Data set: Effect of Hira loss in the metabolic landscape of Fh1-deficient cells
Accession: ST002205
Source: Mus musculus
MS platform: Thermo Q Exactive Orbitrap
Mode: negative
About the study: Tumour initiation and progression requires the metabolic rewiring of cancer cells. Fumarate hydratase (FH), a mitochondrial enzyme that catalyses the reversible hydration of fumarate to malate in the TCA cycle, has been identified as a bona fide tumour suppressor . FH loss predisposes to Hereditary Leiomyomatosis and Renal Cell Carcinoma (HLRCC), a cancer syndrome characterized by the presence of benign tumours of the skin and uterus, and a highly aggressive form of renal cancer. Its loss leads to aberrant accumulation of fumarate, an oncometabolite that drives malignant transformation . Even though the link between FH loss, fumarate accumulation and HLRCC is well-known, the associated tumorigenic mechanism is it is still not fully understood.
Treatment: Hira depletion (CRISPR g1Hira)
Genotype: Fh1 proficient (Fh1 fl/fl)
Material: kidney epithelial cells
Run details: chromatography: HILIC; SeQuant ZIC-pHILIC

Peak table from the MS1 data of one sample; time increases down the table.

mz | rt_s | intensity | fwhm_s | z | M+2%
242.177 | 93 | 3.9e5 | 5 | - | -
167.039 | 93 | 3.6e5 | 7 | - | -
386.183 | 93 | 3.0e5 | 15 | - | -
351.034 | 93 | 2.3e5 | 5 | - | -
355.177 | 93 | 2.1e5 | 6 | - | -
248.990 | 93 | 2.0e5 | 10 | - | -
448.308 | 93 | 1.9e5 | 5 | - | -
219.165 | 93 | 9.5e4 | 6 | - | -
253.109 | 93 | 9.4e4 | 8 | - | -
333.078 | 94 | 9.4e5 | 6 | - | -
194.119 | 94 | 2.3e5 | 8 | - | -
219.172 | 94 | 2.2e5 | 21 | - | -
213.114 | 94 | 1.8e5 | 5 | - | -
182.010 | 94 | 1.7e5 | 7 | - | -
225.114 | 94 | 1.6e5 | 6 | - | -
201.114 | 94 | 1.3e5 | 10 | - | -
277.018 | 94 | 1.3e5 | 5 | - | -
139.077 | 94 | 1.2e5 | 6 | - | -
270.099 | 94 | 1.1e5 | 29 | - | -
152.072 | 94 | 1.1e5 | 22 | - | -
210.114 | 94 | 1.1e5 | 5 | - | -
151.077 | 94 | 1.1e5 | 6 | - | -
252.088 | 94 | 8.6e4 | 9 | - | -
213.077 | 95 | 1.0e6 | 6 | - | -
241.072 | 95 | 1.0e6 | 6 | - | -
201.077 | 95 | 9.1e5 | 20 | - | -
182.046 | 95 | 8.0e5 | 5 | 1 | -
188.093 | 95 | 7.7e5 | 6 | - | -
215.093 | 95 | 6.8e5 | 9 | - | -
269.104 | 95 | 6.7e5 | 6 | - | -
227.093 | 95 | 6.7e5 | 25 | - | -
257.104 | 95 | 6.6e5 | 6 | - | -
211.062 | 95 | 6.5e5 | 6 | - | -
192.067 | 95 | 5.9e5 | 3 | - | -
185.046 | 95 | 5.4e5 | 36 | - | -
225.077 | 95 | 5.3e5 | 5 | - | -
226.109 | 95 | 5.2e5 | 5 | - | -
170.083 | 95 | 5.2e5 | 6 | - | -
211.098 | 95 | 5.0e5 | 7 | - | -
157.087 | 95 | 4.7e5 | 7 | - | -
224.093 | 95 | 4.2e5 | 7 | - | -
241.145 | 95 | 3.9e5 | 5 | - | -
199.098 | 95 | 3.7e5 | 18 | - | -
102.056 | 95 | 3.5e5 | 32 | - | -
325.166 | 95 | 3.2e5 | 5 | - | -
245.104 | 95 | 3.2e5 | 6 | - | -
283.120 | 95 | 3.1e5 | 5 | - | -
181.062 | 95 | 3.1e5 | 6 | - | -
187.098 | 95 | 3.1e5 | 6 | - | -
210.077 | 95 | 3.0e5 | 7 | - | -
214.072 | 95 | 2.9e5 | 6 | - | -
254.104 | 95 | 2.9e5 | 13 | - | -
155.035 | 95 | 2.8e5 | 10 | - | -
197.082 | 95 | 2.7e5 | 6 | - | -
158.083 | 95 | 2.7e5 | 14 | - | -
203.093 | 95 | 2.5e5 | 6 | - | -
267.124 | 95 | 2.5e5 | 3 | - | -
241.109 | 95 | 2.4e5 | 6 | - | -
241.120 | 95 | 2.4e5 | 5 | - | -
155.072 | 95 | 2.4e5 | 13 | - | -
229.109 | 95 | 2.4e5 | 6 | - | -
243.124 | 95 | 2.3e5 | 8 | - | -
252.136 | 95 | 2.1e5 | 10 | - | -
231.124 | 95 | 2.1e5 | 5 | - | -
259.119 | 95 | 2.1e5 | 6 | - | -
227.129 | 95 | 2.0e5 | 12 | - | -
301.130 | 95 | 2.0e5 | 7 | - | -
131.072 | 95 | 1.9e5 | 3 | - | -
271.083 | 95 | 1.9e5 | 20 | - | -
344.151 | 95 | 1.9e5 | 6 | - | -
381.135 | 95 | 1.8e5 | 16 | - | -
317.125 | 95 | 1.8e5 | 8 | - | -
198.078 | 95 | 1.7e5 | 7 | - | -
299.114 | 95 | 1.7e5 | 15 | - | -
285.099 | 95 | 1.7e5 | 9 | - | -
233.103 | 95 | 1.5e5 | 5 | - | -
167.072 | 95 | 1.5e5 | 12 | - | -
326.125 | 95 | 1.4e5 | 8 | - | -
223.110 | 95 | 1.4e5 | 6 | - | -
268.120 | 95 | 1.3e5 | 3 | - | -
86.000 | 95 | 1.2e5 | 16 | - | -
273.099 | 95 | 1.2e5 | 10 | - | -
138.056 | 95 | 1.1e5 | 3 | - | -
107.934 | 95 | 1.1e5 | 5 | - | -
181.088 | 95 | 9.2e4 | 13 | - | -
296.115 | 96 | 1.0e6 | 5 | - | -
243.088 | 96 | 9.9e5 | 16 | 1 | -
311.114 | 96 | 9.3e5 | 8 | - | -
184.080 | 96 | 8.5e5 | 3 | - | -
187.061 | 96 | 7.3e5 | 22 | - | -
229.072 | 96 | 6.7e5 | 22 | - | -
240.088 | 96 | 6.1e5 | 16 | - | -
156.067 | 96 | 5.3e5 | 8 | - | -
231.136 | 96 | 5.1e5 | 5 | - | -
579.335 | 96 | 5.0e5 | 7 | 1 | -
231.088 | 96 | 3.6e5 | 9 | - | -
263.114 | 96 | 3.3e5 | 7 | - | -
259.083 | 96 | 3.2e5 | 17 | - | -
258.146 | 96 | 3.0e5 | 3 | - | -
242.104 | 96 | 3.0e5 | 16 | - | -
